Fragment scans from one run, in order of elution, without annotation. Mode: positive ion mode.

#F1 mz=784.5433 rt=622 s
x=158.9752 y=39.7 / x=226.9553 y=35.8 / x=239.2437 y=37.7 / x=303.1956 y=34.4 / x=313.2768 y=88.7 / x=315.1945 y=50.3 / x=497.3086 y=100.0 / x=533.2735 y=66.2 / x=587.4684 y=39.7 / x=602.5244 y=33.1 / x=608.5231 y=36.4 / x=648.4053 y=40.4 / x=654.3784 y=41.7 / x=678.6846 y=39.7 / x=681.4163 y=44.4 / x=739.4646 y=33.1 / x=782.5461 y=45.7 / x=784.5482 y=98.0

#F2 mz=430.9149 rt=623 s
x=46.0109 y=8.3 / x=158.9630 y=31.0 / x=171.1175 y=7.8 / x=189.1298 y=7.8 / x=223.0202 y=7.4 / x=226.9530 y=100.0 / x=230.9866 y=7.2 / x=240.9674 y=7.7 / x=292.9571 y=8.0 / x=294.9420 y=10.2 / x=343.2556 y=9.8 / x=361.0077 y=7.4 / x=362.9254 y=7.0 / x=369.3705 y=8.6 / x=397.3499 y=11.0 / x=428.3027 y=17.6 / x=429.3172 y=13.4 / x=429.3710 y=7.0

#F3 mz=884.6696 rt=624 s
x=193.0025 y=8.3 / x=200.9539 y=7.8 / x=214.9677 y=10.9 / x=226.9509 y=17.8 / x=243.0008 y=8.2 / x=301.1678 y=7.5 / x=445.2910 y=7.4 / x=494.5688 y=9.8 / x=499.9047 y=8.0 / x=606.2953 y=9.6 / x=640.6814 y=9.1 / x=641.6667 y=9.8 / x=682.8942 y=7.5 / x=754.2390 y=7.8 / x=820.9138 y=12.4 / x=881.6786 y=9.3 / x=882.6721 y=56.7 / x=884.6655 y=100.0

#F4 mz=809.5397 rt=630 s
x=185.0403 y=10.7 / x=301.0885 y=12.5 / x=315.1052 y=7.3 / x=371.1641 y=10.8 / x=497.3065 y=17.4 / x=498.3101 y=9.0 / x=569.3333 y=13.4 / x=570.3294 y=8.1 / x=583.3402 y=10.7 / x=625.3794 y=10.2 / x=639.4052 y=7.6 / x=679.4272 y=7.5 / x=721.4478 y=58.1 / x=722.4496 y=17.4 / x=723.4478 y=7.9 / x=791.5208 y=18.7 / x=807.5148 y=14.0 / x=809.5328 y=100.0

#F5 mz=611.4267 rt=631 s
x=147.1103 y=5.3 / x=226.9465 y=5.3 / x=238.1940 y=5.2 / x=252.8812 y=5.1 / x=253.8841 y=6.1 / x=314.2784 y=6.5 / x=399.2868 y=5.4 / x=423.7568 y=5.1 / x=442.8737 y=5.4 / x=467.2995 y=7.2 / x=528.3054 y=5.1 / x=568.0198 y=4.9 / x=569.3486 y=4.9 / x=591.5176 y=5.4 / x=608.6696 y=6.1 / x=609.0604 y=6.9 / x=609.4194 y=6.0 / x=611.4194 y=100.0

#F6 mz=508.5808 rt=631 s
x=158.9696 y=10.5 / x=184.8970 y=13.4 / x=235.2118 y=9.8 / x=256.2647 y=8.1 / x=270.3134 y=8.5 / x=272.9373 y=7.3 / x=323.0637 y=8.1 / x=349.3087 y=8.3 / x=363.3541 y=7.1 / x=416.1876 y=8.1 / x=429.3713 y=8.5 / x=439.1408 y=6.8 / x=442.8612 y=11.5 / x=468.3412 y=7.5 / x=488.2607 y=7.1 / x=489.8098 y=8.0 / x=492.5708 y=7.5 / x=508.5793 y=100.0

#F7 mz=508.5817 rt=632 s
x=123.9409 y=9.0 / x=215.0090 y=12.2 / x=235.1267 y=8.4 / x=306.8893 y=9.0 / x=319.1469 y=8.6 / x=354.1575 y=8.4 / x=371.1566 y=10.1 / x=374.7124 y=8.4 / x=410.3222 y=9.0 / x=429.2813 y=9.0 / x=460.9721 y=9.2 / x=473.3598 y=9.2 / x=477.8474 y=9.2 / x=493.1636 y=9.9 / x=496.9185 y=9.5 / x=505.3025 y=8.0 / x=506.5572 y=14.3 / x=508.5758 y=100.0

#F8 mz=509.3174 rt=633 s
x=140.0741 y=6.6 / x=163.9262 y=6.3 / x=230.0402 y=6.8 / x=231.0378 y=5.8 / x=232.2191 y=6.5 / x=240.2757 y=5.8 / x=251.0298 y=6.1 / x=260.8866 y=6.5 / x=270.3112 y=5.8 / x=306.8986 y=7.4 / x=371.1738 y=6.1 / x=395.7209 y=6.5 / x=401.3390 y=7.0 / x=461.3878 y=6.0 / x=506.3869 y=6.1 / x=506.5562 y=7.4 / x=507.3328 y=6.1 / x=509.3188 y=100.0

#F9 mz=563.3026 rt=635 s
x=103.0566 y=7.0 / x=158.9614 y=9.3 / x=161.1002 y=6.8 / x=187.0146 y=7.1 / x=220.9388 y=6.7 / x=226.9497 y=11.9 / x=294.9413 y=16.7 / x=430.9146 y=12.0 / x=433.2276 y=11.0 / x=493.3420 y=7.3 / x=507.2699 y=11.8 / x=532.8691 y=7.3 / x=535.2675 y=9.1 / x=536.2757 y=8.6 / x=542.0919 y=7.8 / x=543.4086 y=7.3 / x=561.3917 y=13.1 / x=563.3013 y=100.0

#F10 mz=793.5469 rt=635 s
x=158.9756 y=8.0 / x=161.1356 y=7.7 / x=184.9304 y=7.4 / x=203.0502 y=7.4 / x=226.9541 y=14.4 / x=264.8976 y=7.4 / x=314.8587 y=8.7 / x=317.1994 y=7.2 / x=386.8567 y=7.5 / x=430.9142 y=9.8 / x=497.3096 y=29.2 / x=498.3101 y=11.9 / x=592.8376 y=7.5 / x=660.8135 y=11.4 / x=680.5314 y=7.7 / x=791.5268 y=14.3 / x=791.8676 y=7.7 / x=793.5405 y=100.0

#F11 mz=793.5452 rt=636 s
x=158.9602 y=2.8 / x=166.8567 y=2.5 / x=226.9505 y=6.2 / x=228.1340 y=2.8 / x=313.2725 y=3.2 / x=320.8633 y=2.6 / x=335.2573 y=2.5 / x=497.3072 y=16.1 / x=498.3081 y=4.1 / x=498.8824 y=2.6 / x=535.2371 y=3.0 / x=537.3082 y=3.2 / x=592.7209 y=2.6 / x=789.5064 y=4.6 / x=790.5262 y=4.6 / x=791.5245 y=9.4 / x=791.5973 y=3.2 / x=793.5432 y=100.0

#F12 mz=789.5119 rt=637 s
x=158.9645 y=41.0 / x=161.1355 y=18.4 / x=226.9495 y=56.5 / x=329.1725 y=17.3 / x=352.8189 y=21.2 / x=374.2281 y=17.3 / x=390.1513 y=19.1 / x=404.9632 y=21.6 / x=425.0377 y=18.0 / x=430.9058 y=24.4 / x=497.3074 y=100.0 / x=498.3041 y=27.2 / x=498.3494 y=18.0 / x=515.8854 y=23.3 / x=519.3076 y=18.0 / x=537.3007 y=37.8 / x=749.9393 y=18.0 / x=786.6746 y=20.8

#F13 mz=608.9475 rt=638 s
x=136.9126 y=55.7 / x=226.9494 y=82.3 / x=243.1658 y=70.9 / x=272.2060 y=55.7 / x=301.2271 y=72.2 / x=317.2185 y=67.1 / x=327.2314 y=63.3 / x=473.3700 y=74.7 / x=482.5282 y=57.0 / x=497.2855 y=74.7 / x=574.8635 y=64.6 / x=576.3962 y=62.0 / x=600.5378 y=74.7 / x=603.4773 y=67.1 / x=604.7295 y=67.1 / x=606.3824 y=100.0 / x=606.4187 y=68.4 / x=607.4304 y=98.7

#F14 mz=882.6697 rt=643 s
x=204.9884 y=10.1 / x=214.9742 y=17.3 / x=216.9695 y=10.1 / x=226.9507 y=57.1 / x=244.9982 y=15.3 / x=295.9411 y=9.1 / x=326.2271 y=8.7 / x=362.9394 y=10.1 / x=468.5406 y=11.1 / x=624.2643 y=9.7 / x=640.6757 y=14.7 / x=641.6781 y=19.4 / x=814.5741 y=9.1 / x=815.5342 y=12.1 / x=879.4872 y=19.4 / x=880.4875 y=10.9 / x=880.6315 y=12.7 / x=882.6684 y=100.0

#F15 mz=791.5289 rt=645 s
x=162.9972 y=8.1 / x=318.2143 y=8.1 / x=350.2771 y=9.1 / x=357.2504 y=8.4 / x=447.9019 y=10.9 / x=497.3049 y=28.3 / x=498.3189 y=12.6 / x=499.2992 y=8.3 / x=521.1538 y=8.3 / x=535.2803 y=12.2 / x=536.0511 y=9.3 / x=536.2913 y=14.3 / x=623.0499 y=8.4 / x=629.4844 y=8.3 / x=651.8791 y=9.1 / x=756.5436 y=8.1 / x=789.5208 y=13.5 / x=791.5272 y=100.0

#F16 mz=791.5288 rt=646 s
x=216.9277 y=4.0 / x=226.9504 y=16.1 / x=252.1121 y=4.4 / x=268.9645 y=4.1 / x=313.2768 y=9.5 / x=317.2062 y=10.1 / x=320.8653 y=4.4 / x=497.3098 y=24.5 / x=498.3197 y=5.7 / x=536.2877 y=4.9 / x=743.1467 y=4.1 / x=755.0588 y=3.9 / x=772.4932 y=3.8 / x=787.6057 y=3.9 / x=788.6505 y=5.9 / x=789.4275 y=3.8 / x=789.5232 y=4.4 / x=791.5251 y=100.0

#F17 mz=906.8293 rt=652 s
x=157.0514 y=10.8 / x=158.9665 y=31.1 / x=226.9520 y=100.0 / x=292.9567 y=12.0 / x=294.9382 y=16.1 / x=308.9013 y=10.8 / x=323.0862 y=11.5 / x=336.9208 y=12.2 / x=362.9293 y=30.4 / x=430.9147 y=18.0 / x=494.5699 y=12.9 / x=530.4684 y=12.2 / x=566.9020 y=15.7 / x=626.2790 y=12.2 / x=634.8675 y=35.9 / x=702.8700 y=31.6 / x=770.8500 y=23.5 / x=903.5614 y=26.7

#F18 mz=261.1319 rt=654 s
x=115.0642 y=6.1 / x=180.9826 y=7.0 / x=188.9814 y=7.1 / x=193.1267 y=6.4 / x=213.1135 y=5.2 / x=259.1148 y=12.0 / x=259.2770 y=9.3 / x=261.1300 y=100.0

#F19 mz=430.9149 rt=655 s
x=127.1474 y=4.1 / x=154.1715 y=4.1 / x=158.9645 y=23.0 / x=165.0950 y=4.3 / x=185.9597 y=4.3 / x=192.9498 y=4.2 / x=224.9346 y=3.9 / x=226.9510 y=100.0 / x=227.9508 y=4.8 / x=294.9376 y=6.6 / x=312.9398 y=4.9 / x=320.8746 y=4.0 / x=362.9283 y=8.8 / x=376.7610 y=4.4 / x=414.2257 y=5.0 / x=429.1791 y=6.8 / x=429.3261 y=8.2 / x=430.9200 y=5.4

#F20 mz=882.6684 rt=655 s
x=146.0721 y=6.2 / x=158.9601 y=4.6 / x=188.9733 y=4.1 / x=199.9789 y=4.1 / x=216.9666 y=9.7 / x=226.9499 y=11.6 / x=228.1215 y=4.4 / x=242.9243 y=5.0 / x=268.9676 y=5.4 / x=414.2500 y=4.5 / x=466.8488 y=4.6 / x=494.5670 y=5.2 / x=578.8386 y=4.5 / x=583.2663 y=4.1 / x=607.2946 y=4.1 / x=640.6755 y=10.2 / x=879.8207 y=4.1 / x=882.6652 y=100.0

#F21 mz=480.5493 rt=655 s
x=99.0771 y=6.7 / x=211.0241 y=7.8 / x=254.2875 y=17.6 / x=275.2078 y=7.2 / x=276.1132 y=7.4 / x=283.1849 y=6.7 / x=289.1774 y=7.4 / x=329.2135 y=13.3 / x=330.1747 y=6.7 / x=344.1364 y=7.6 / x=352.8182 y=9.6 / x=371.1500 y=7.6 / x=406.4414 y=8.3 / x=411.1169 y=8.0 / x=441.3094 y=16.1 / x=442.2879 y=6.7 / x=477.2083 y=8.9 / x=480.5495 y=100.0

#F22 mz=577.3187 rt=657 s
x=433.2002 y=2.4 / x=435.2520 y=6.7 / x=436.2607 y=1.7 / x=447.2197 y=4.6 / x=461.2328 y=3.3 / x=462.2357 y=1.5 / x=463.2424 y=1.3 / x=506.2327 y=3.3 / x=507.2737 y=10.2 / x=508.2739 y=5.1 / x=517.2563 y=1.5 / x=520.2533 y=1.4 / x=534.2622 y=2.4 / x=535.2715 y=52.6 / x=536.2738 y=22.2 / x=537.2779 y=4.7 / x=549.3170 y=2.6 / x=577.3173 y=100.0

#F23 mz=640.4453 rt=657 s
x=91.9809 y=3.0 / x=107.0831 y=2.8 / x=158.9652 y=3.3 / x=214.1612 y=3.1 / x=216.9105 y=2.5 / x=226.9523 y=5.8 / x=263.1964 y=3.2 / x=272.2025 y=2.9 / x=351.1798 y=2.8 / x=359.7644 y=2.9 / x=506.8707 y=2.9 / x=569.3414 y=2.6 / x=575.4135 y=4.2 / x=606.9041 y=2.9 / x=636.8922 y=3.1 / x=637.9607 y=4.5 / x=638.4741 y=5.6 / x=640.4424 y=100.0

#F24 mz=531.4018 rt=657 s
x=90.9759 y=4.0 / x=154.0878 y=4.5 / x=158.9686 y=6.3 / x=189.0913 y=4.0 / x=226.9512 y=27.0 / x=227.9494 y=3.9 / x=279.1611 y=4.0 / x=279.1935 y=4.1 / x=294.9358 y=4.0 / x=371.2274 y=3.9 / x=453.7780 y=3.9 / x=465.1314 y=4.0 / x=465.2903 y=3.9 / x=479.8256 y=3.7 / x=528.3990 y=3.8 / x=528.5240 y=5.6 / x=529.3603 y=12.8 / x=531.4023 y=100.0

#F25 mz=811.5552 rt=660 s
x=158.9623 y=11.6 / x=201.0378 y=29.4 / x=226.9490 y=19.9 / x=301.0864 y=25.6 / x=373.1099 y=13.9 / x=377.2593 y=16.9 / x=385.1800 y=31.1 / x=423.2738 y=11.8 / x=430.9142 y=13.7 / x=471.2162 y=11.6 / x=539.3148 y=11.8 / x=569.3271 y=13.7 / x=583.3477 y=13.1 / x=695.4240 y=13.1 / x=793.5352 y=15.0 / x=794.5313 y=13.9 / x=809.5144 y=19.5 / x=811.5482 y=100.0

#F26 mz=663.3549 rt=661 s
x=252.8794 y=13.7 / x=362.9189 y=9.2 / x=461.2307 y=9.8 / x=462.2384 y=11.8 / x=533.3782 y=7.8 / x=535.2688 y=33.0 / x=536.2676 y=21.0 / x=537.2721 y=10.4 / x=575.2996 y=10.3 / x=577.3159 y=34.0 / x=578.3166 y=25.1 / x=579.3421 y=11.4 / x=620.3023 y=8.6 / x=621.3026 y=8.3 / x=629.5102 y=8.6 / x=659.4700 y=8.3 / x=661.4504 y=14.3 / x=663.3546 y=100.0

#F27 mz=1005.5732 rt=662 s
x=158.9626 y=6.2 / x=226.9486 y=9.9 / x=317.1577 y=5.6 / x=324.3322 y=6.3 / x=362.9250 y=7.1 / x=457.3481 y=4.8 / x=464.8821 y=5.3 / x=634.8597 y=7.3 / x=639.6418 y=5.0 / x=660.3658 y=10.6 / x=681.3484 y=8.2 / x=753.5508 y=5.2 / x=937.5844 y=100.0 / x=938.5854 y=30.5 / x=939.5913 y=20.4 / x=940.5983 y=4.8 / x=1003.9888 y=4.8 / x=1005.5735 y=7.8

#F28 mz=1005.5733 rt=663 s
x=226.9490 y=13.0 / x=242.9225 y=6.1 / x=388.8492 y=8.7 / x=430.9210 y=6.0 / x=461.1205 y=7.1 / x=522.5939 y=6.3 / x=659.3651 y=8.1 / x=699.3748 y=8.3 / x=734.7841 y=7.4 / x=776.5317 y=7.5 / x=903.4415 y=6.1 / x=937.5849 y=100.0 / x=938.5901 y=73.8 / x=939.5930 y=12.9 / x=940.5955 y=6.5 / x=959.5580 y=6.5 / x=1001.5443 y=5.5 / x=1005.5696 y=6.9

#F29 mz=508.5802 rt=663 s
x=127.0354 y=6.6 / x=132.9962 y=7.2 / x=154.8347 y=8.0 / x=161.8030 y=7.7 / x=225.0395 y=6.8 / x=242.0775 y=6.9 / x=256.2950 y=8.4 / x=287.1611 y=9.2 / x=299.3507 y=7.2 / x=302.1670 y=8.1 / x=318.7903 y=8.3 / x=338.9256 y=8.0 / x=371.1583 y=9.3 / x=474.8211 y=7.4 / x=505.3289 y=8.3 / x=505.4646 y=6.9 / x=506.5620 y=9.9 / x=508.5777 y=100.0

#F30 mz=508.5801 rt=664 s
x=121.0620 y=8.9 / x=180.1678 y=10.4 / x=184.8808 y=10.2 / x=185.8861 y=8.9 / x=226.9471 y=16.4 / x=243.9536 y=10.0 / x=251.1298 y=12.3 / x=256.2978 y=14.7 / x=270.3213 y=24.5 / x=298.2111 y=11.3 / x=301.0013 y=9.1 / x=306.8948 y=11.9 / x=371.1618 y=10.2 / x=436.3730 y=9.1 / x=440.1517 y=13.6 / x=465.2928 y=10.9 / x=506.3985 y=11.7 / x=508.5760 y=100.0

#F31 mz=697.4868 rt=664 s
x=109.1021 y=10.2 / x=158.9631 y=11.5 / x=226.9513 y=28.4 / x=311.2925 y=20.0 / x=362.9298 y=10.2 / x=363.9159 y=9.8 / x=390.2324 y=8.4 / x=391.0663 y=8.6 / x=430.9101 y=18.0 / x=457.3341 y=8.2 / x=460.4077 y=10.8 / x=489.8629 y=8.0 / x=564.2982 y=8.6 / x=627.3882 y=8.4 / x=678.6918 y=8.4 / x=695.5289 y=8.4 / x=695.9400 y=9.4 / x=697.4847 y=100.0

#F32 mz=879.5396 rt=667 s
x=200.9476 y=33.3 / x=214.9726 y=53.8 / x=215.9822 y=37.4 / x=226.9482 y=74.9 / x=229.1058 y=38.8 / x=243.0047 y=32.0 / x=245.0091 y=39.5 / x=254.8784 y=37.4 / x=290.1498 y=34.0 / x=320.2379 y=36.1 / x=362.9332 y=71.4 / x=368.3875 y=32.0 / x=430.9079 y=32.6 / x=537.2901 y=44.2 / x=640.6766 y=100.0 / x=681.4170 y=91.8 / x=682.4131 y=34.7 / x=833.5436 y=44.9

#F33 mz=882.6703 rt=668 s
x=214.9721 y=5.6 / x=216.9687 y=4.3 / x=226.9500 y=19.3 / x=227.9625 y=4.0 / x=243.0022 y=4.3 / x=283.2924 y=4.1 / x=362.9239 y=9.4 / x=373.2429 y=3.9 / x=430.9132 y=4.3 / x=495.5627 y=4.5 / x=640.6738 y=13.3 / x=641.6718 y=5.5 / x=668.7142 y=4.8 / x=681.4165 y=5.8 / x=811.5641 y=6.8 / x=812.5424 y=5.6 / x=880.6437 y=4.7 / x=882.6669 y=100.0

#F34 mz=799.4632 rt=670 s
x=158.9631 y=16.8 / x=226.9515 y=17.7 / x=248.0924 y=13.9 / x=261.1406 y=8.7 / x=320.8715 y=12.9 / x=372.2416 y=14.3 / x=394.2362 y=8.9 / x=430.9217 y=13.4 / x=485.3674 y=8.7 / x=543.2610 y=34.4 / x=544.2697 y=10.7 / x=592.8071 y=8.4 / x=634.8863 y=8.4 / x=660.7966 y=8.3 / x=763.4933 y=17.8 / x=796.5559 y=17.7 / x=797.5402 y=8.6 / x=799.4598 y=100.0

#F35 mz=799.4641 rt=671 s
x=135.0416 y=5.4 / x=166.0867 y=7.3 / x=226.9505 y=7.3 / x=238.2165 y=7.5 / x=248.0936 y=18.2 / x=279.1411 y=5.5 / x=285.0841 y=5.1 / x=301.1205 y=6.5 / x=372.2517 y=6.2 / x=485.3589 y=8.6 / x=507.2800 y=5.2 / x=543.2599 y=28.7 / x=544.2625 y=5.4 / x=545.2605 y=6.9 / x=763.4865 y=5.1 / x=764.4865 y=5.3 / x=796.5701 y=9.2 / x=799.4640 y=100.0

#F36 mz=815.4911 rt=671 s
x=123.0389 y=2.9 / x=343.1852 y=2.5 / x=362.9345 y=2.9 / x=378.9046 y=2.5 / x=447.2984 y=3.2 / x=469.2754 y=10.6 / x=470.2767 y=6.6 / x=519.2921 y=4.5 / x=520.2941 y=2.8 / x=682.4269 y=3.1 / x=747.4998 y=100.0 / x=748.5045 y=65.1 / x=749.5062 y=12.5 / x=750.5132 y=8.4 / x=769.4824 y=3.1 / x=770.4921 y=4.4 / x=810.1959 y=2.6 / x=815.5000 y=6.7

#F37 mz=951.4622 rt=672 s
x=226.9564 y=16.0 / x=291.1203 y=7.7 / x=299.0737 y=10.6 / x=323.1940 y=11.6 / x=469.2734 y=22.4 / x=509.2707 y=12.1 / x=510.2744 y=8.3 / x=519.2956 y=8.7 / x=523.5959 y=11.5 / x=560.2747 y=12.3 / x=747.4988 y=100.0 / x=748.4997 y=37.3 / x=749.5048 y=18.0 / x=769.4780 y=8.3 / x=905.4539 y=31.1 / x=906.4713 y=14.6 / x=907.4561 y=16.4 / x=949.5615 y=12.1

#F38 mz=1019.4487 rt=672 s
x=132.9916 y=12.3 / x=226.9502 y=22.2 / x=289.1813 y=8.2 / x=439.1684 y=11.0 / x=469.2827 y=12.7 / x=495.5718 y=9.3 / x=545.4464 y=10.1 / x=559.2787 y=16.6 / x=600.2202 y=8.2 / x=746.1562 y=9.1 / x=747.5013 y=100.0 / x=748.5023 y=79.8 / x=749.5183 y=21.3 / x=769.4691 y=17.0 / x=837.4432 y=15.9 / x=837.4814 y=16.8 / x=973.4344 y=20.3 / x=974.4630 y=9.5

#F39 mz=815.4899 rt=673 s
x=164.1061 y=3.7 / x=226.9554 y=4.0 / x=259.0823 y=3.4 / x=285.2434 y=3.5 / x=461.2639 y=2.9 / x=469.2763 y=9.5 / x=470.2787 y=8.1 / x=519.2925 y=5.3 / x=520.2961 y=5.5 / x=559.2785 y=3.0 / x=710.4974 y=2.7 / x=747.4996 y=100.0 / x=748.5046 y=52.9 / x=749.5079 y=22.3 / x=750.5095 y=3.0 / x=769.4803 y=8.7 / x=771.4953 y=2.8 / x=812.7832 y=5.8

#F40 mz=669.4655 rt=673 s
x=165.0825 y=4.3 / x=173.1566 y=7.0 / x=226.9511 y=7.9 / x=263.1674 y=4.8 / x=272.1926 y=5.5 / x=277.2127 y=4.1 / x=301.2130 y=5.1 / x=322.2785 y=4.4 / x=362.9279 y=6.7 / x=374.2359 y=4.3 / x=399.3600 y=4.1 / x=430.9151 y=7.4 / x=600.8447 y=4.2 / x=636.4252 y=4.3 / x=642.2523 y=4.3 / x=666.4294 y=7.2 / x=666.4884 y=6.8 / x=669.4650 y=100.0

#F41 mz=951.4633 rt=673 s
x=158.9652 y=18.2 / x=200.9458 y=15.9 / x=226.9513 y=28.0 / x=242.9236 y=12.3 / x=415.2236 y=15.9 / x=469.2714 y=20.2 / x=488.2583 y=12.3 / x=519.2914 y=22.9 / x=559.2886 y=18.8 / x=560.3032 y=13.7 / x=747.4978 y=100.0 / x=748.4990 y=59.6 / x=749.0132 y=13.0 / x=749.5082 y=19.1 / x=750.5046 y=15.7 / x=769.4791 y=28.9 / x=905.4625 y=24.4 / x=906.5190 y=16.4

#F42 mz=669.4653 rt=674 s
x=158.9626 y=6.7 / x=226.9518 y=7.0 / x=359.2738 y=2.5 / x=362.9278 y=7.0 / x=371.1852 y=2.8 / x=430.9140 y=5.5 / x=467.1292 y=2.4 / x=525.7078 y=2.7 / x=566.8962 y=3.6 / x=606.3595 y=2.7 / x=608.9350 y=2.4 / x=624.5024 y=3.2 / x=626.4268 y=2.6 / x=666.7088 y=3.5 / x=667.4135 y=3.2 / x=667.4913 y=5.8 / x=667.9648 y=2.4 / x=669.4653 y=100.0

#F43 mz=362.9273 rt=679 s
x=89.1217 y=8.1 / x=90.9972 y=8.3 / x=134.0786 y=10.2 / x=158.9996 y=100.0 / x=179.1648 y=7.2 / x=226.0100 y=6.5 / x=227.0042 y=72.6 / x=227.0435 y=7.2 / x=229.1808 y=9.1 / x=248.2206 y=6.9 / x=305.9586 y=9.4 / x=318.1405 y=7.4 / x=360.9332 y=7.0 / x=361.2206 y=9.1 / x=361.2825 y=7.2 / x=361.3178 y=12.2 / x=361.3530 y=7.6

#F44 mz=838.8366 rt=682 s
x=158.9700 y=18.5 / x=226.9510 y=100.0 / x=362.9245 y=28.4 / x=367.2855 y=6.6 / x=378.9094 y=6.9 / x=430.9120 y=19.5 / x=450.1725 y=7.5 / x=489.3416 y=6.6 / x=498.9097 y=8.6 / x=520.1479 y=8.1 / x=560.4691 y=6.9 / x=565.1194 y=6.9 / x=566.8922 y=22.3 / x=634.8690 y=10.9 / x=702.8644 y=14.4 / x=703.9467 y=6.9 / x=773.5656 y=7.5 / x=836.5219 y=6.7

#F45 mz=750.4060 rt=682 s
x=226.9495 y=7.0 / x=388.8534 y=6.1 / x=430.9146 y=5.6 / x=469.2802 y=5.0 / x=621.9155 y=5.0 / x=653.3065 y=4.9 / x=693.3510 y=6.7 / x=695.3538 y=5.0 / x=709.3815 y=100.0 / x=710.3842 y=44.3 / x=711.3809 y=37.6 / x=712.3829 y=17.0 / x=746.8506 y=13.3 / x=747.5009 y=15.5 / x=747.8571 y=9.6 / x=748.4210 y=5.9 / x=748.5023 y=12.7 / x=750.3998 y=5.0

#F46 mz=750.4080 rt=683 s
x=226.9530 y=9.6 / x=469.2759 y=7.0 / x=470.2840 y=5.0 / x=601.4799 y=4.4 / x=654.3247 y=5.5 / x=693.3538 y=5.9 / x=694.3501 y=5.1 / x=709.3808 y=100.0 / x=710.2439 y=6.0 / x=710.3855 y=58.8 / x=711.3806 y=53.0 / x=712.3778 y=26.3 / x=746.8521 y=19.3 / x=747.5034 y=15.2 / x=747.8561 y=20.0 / x=748.4910 y=6.5 / x=748.5303 y=6.0 / x=748.8495 y=8.3

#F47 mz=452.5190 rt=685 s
x=145.0473 y=6.2 / x=190.9844 y=4.7 / x=210.1179 y=5.2 / x=226.9514 y=4.8 / x=228.2695 y=5.8 / x=237.1029 y=4.5 / x=254.2882 y=4.6 / x=258.2673 y=4.5 / x=293.9184 y=4.4 / x=320.8798 y=5.3 / x=352.8042 y=5.4 / x=365.1105 y=4.5 / x=379.1840 y=4.8 / x=385.1700 y=5.3 / x=407.4101 y=4.5 / x=413.2594 y=6.3 / x=450.2859 y=4.4 / x=452.5206 y=100.0

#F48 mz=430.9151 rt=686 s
x=90.9740 y=9.6 / x=128.1031 y=8.0 / x=158.9629 y=25.9 / x=165.0927 y=8.1 / x=177.0921 y=6.8 / x=226.9515 y=100.0 / x=227.2902 y=7.2 / x=227.9548 y=8.1 / x=241.0414 y=8.6 / x=263.1319 y=7.2 / x=293.2158 y=8.3 / x=294.9411 y=16.3 / x=296.9832 y=7.5 / x=361.1436 y=6.7 / x=374.2705 y=9.8 / x=428.4169 y=6.8 / x=428.7300 y=6.8 / x=429.3741 y=24.8

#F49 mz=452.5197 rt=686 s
x=165.1004 y=6.7 / x=180.9921 y=7.2 / x=253.0487 y=8.2 / x=256.3008 y=6.4 / x=314.1738 y=7.0 / x=336.8333 y=7.0 / x=353.2639 y=7.3 / x=357.2060 y=5.9 / x=382.9364 y=7.8 / x=383.2208 y=9.0 / x=385.1790 y=9.8 / x=386.1951 y=6.0 / x=413.2712 y=6.0 / x=427.3425 y=7.3 / x=450.2029 y=5.2 / x=452.5168 y=100.0

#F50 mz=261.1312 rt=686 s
x=64.0013 y=5.6 / x=149.0701 y=7.5 / x=174.9972 y=5.6 / x=212.8149 y=7.3 / x=219.1526 y=6.0 / x=258.2895 y=7.9 / x=259.0295 y=6.9 / x=259.2864 y=11.4 / x=261.1304 y=100.0

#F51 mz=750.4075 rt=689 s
x=430.9249 y=1.2 / x=653.3155 y=2.7 / x=654.3184 y=2.1 / x=693.3497 y=8.1 / x=694.3497 y=1.5 / x=695.3449 y=4.1 / x=696.3475 y=1.6 / x=709.3794 y=100.0 / x=709.4827 y=1.9 / x=710.3842 y=52.8 / x=711.3806 y=56.3 / x=712.3801 y=21.8 / x=713.3828 y=4.2 / x=746.8428 y=3.1 / x=747.5087 y=2.1 / x=747.8488 y=2.6 / x=748.5025 y=1.8 / x=750.4045 y=2.1

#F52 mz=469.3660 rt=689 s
x=189.0229 y=8.8 / x=213.9836 y=7.7 / x=226.9532 y=6.9 / x=242.2926 y=11.4 / x=311.1019 y=9.4 / x=335.2828 y=8.1 / x=337.8348 y=7.3 / x=345.1605 y=9.8 / x=405.2675 y=8.4 / x=428.2150 y=8.4 / x=433.4072 y=6.6 / x=440.1407 y=7.7 / x=464.6551 y=6.8 / x=466.3081 y=6.9 / x=466.5331 y=81.4 / x=467.5414 y=100.0 / x=467.8054 y=8.1 / x=469.3658 y=50.5

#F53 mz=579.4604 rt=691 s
x=174.9367 y=7.6 / x=203.0671 y=7.2 / x=226.9591 y=6.3 / x=232.1372 y=7.7 / x=255.2791 y=6.3 / x=298.3119 y=6.1 / x=372.1714 y=7.7 / x=373.2241 y=6.1 / x=463.2835 y=7.2 / x=469.3617 y=6.0 / x=476.3142 y=7.9 / x=533.2501 y=7.0 / x=535.2673 y=14.7 / x=560.1054 y=6.0 / x=576.5630 y=6.3 / x=577.3154 y=18.8 / x=577.3825 y=7.3 / x=579.4583 y=100.0

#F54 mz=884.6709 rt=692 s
x=146.0732 y=6.9 / x=214.9711 y=9.3 / x=226.9549 y=6.8 / x=294.9390 y=6.3 / x=567.3010 y=5.1 / x=606.2950 y=8.0 / x=607.2853 y=10.1 / x=608.2947 y=8.1 / x=610.2739 y=11.0 / x=611.2808 y=10.4 / x=612.3005 y=5.4 / x=640.6752 y=13.2 / x=747.4980 y=5.5 / x=748.5054 y=6.8 / x=881.5756 y=5.6 / x=881.6877 y=9.7 / x=882.6708 y=91.1 / x=884.6691 y=100.0

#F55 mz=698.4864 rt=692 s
x=158.9645 y=27.6 / x=173.1555 y=8.8 / x=226.9515 y=55.4 / x=354.8063 y=8.9 / x=362.9255 y=21.5 / x=424.8814 y=8.6 / x=430.9160 y=30.9 / x=498.8957 y=27.1 / x=566.8894 y=16.9 / x=607.0357 y=9.1 / x=614.2993 y=8.3 / x=669.4605 y=8.3 / x=695.5508 y=9.6 / x=695.6401 y=9.6 / x=696.4740 y=13.1 / x=696.5182 y=10.6 / x=696.6389 y=9.4 / x=698.4846 y=100.0

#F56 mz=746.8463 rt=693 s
x=653.3166 y=2.2 / x=654.3180 y=1.0 / x=693.3480 y=4.0 / x=694.3492 y=1.8 / x=709.3808 y=100.0 / x=710.3819 y=34.1 / x=711.3777 y=12.8 / x=746.8485 y=3.6

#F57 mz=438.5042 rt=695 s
x=186.8870 y=4.4 / x=197.0803 y=5.3 / x=226.9557 y=6.5 / x=287.3102 y=5.2 / x=300.1266 y=4.6 / x=301.1411 y=5.3 / x=301.1796 y=5.2 / x=339.1976 y=6.2 / x=371.1596 y=8.4 / x=372.1621 y=4.8 / x=390.9426 y=5.5 / x=406.2104 y=5.7 / x=438.5025 y=100.0

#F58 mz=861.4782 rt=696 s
x=132.9920 y=9.6 / x=158.9642 y=10.0 / x=226.9509 y=14.2 / x=252.8785 y=11.5 / x=324.8999 y=10.0 / x=341.2278 y=10.2 / x=456.8393 y=9.5 / x=498.9017 y=17.4 / x=583.2590 y=15.1 / x=584.2533 y=15.5 / x=605.2290 y=14.4 / x=606.2506 y=13.2 / x=757.6031 y=9.1 / x=758.6045 y=24.8 / x=758.6428 y=9.3 / x=859.5416 y=12.1 / x=859.6899 y=11.0 / x=861.4814 y=100.0

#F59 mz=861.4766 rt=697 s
x=226.8618 y=7.8 / x=226.9508 y=27.2 / x=270.9840 y=7.9 / x=277.1834 y=8.2 / x=301.2067 y=10.8 / x=323.1979 y=12.2 / x=362.9205 y=10.3 / x=430.9175 y=10.7 / x=452.5147 y=10.7 / x=583.2564 y=35.3 / x=592.7996 y=13.9 / x=723.4870 y=8.6 / x=724.5258 y=7.9 / x=758.5987 y=9.2 / x=858.6678 y=8.3 / x=859.5470 y=16.9 / x=859.6978 y=28.8 / x=861.4765 y=100.0

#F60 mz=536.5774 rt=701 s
x=226.9488 y=11.6 / x=266.9712 y=8.8 / x=284.2976 y=12.4 / x=284.3320 y=10.6 / x=350.8107 y=10.2 / x=371.1584 y=13.0 / x=393.2668 y=8.4 / x=408.8048 y=9.6 / x=491.5795 y=8.6 / x=492.5462 y=10.8 / x=500.2613 y=8.8 / x=504.4898 y=12.2 / x=508.2785 y=8.6 / x=532.8594 y=8.6 / x=533.3284 y=10.4 / x=534.4532 y=17.3 / x=534.8366 y=10.2 / x=536.5797 y=100.0

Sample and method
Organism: Cyanobacteria
Mass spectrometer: maXis
Preparation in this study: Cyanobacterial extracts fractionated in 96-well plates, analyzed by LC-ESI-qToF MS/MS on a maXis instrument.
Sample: method: LC-ESI-qToF MS/MS, maXis
Data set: Cyanobacteria
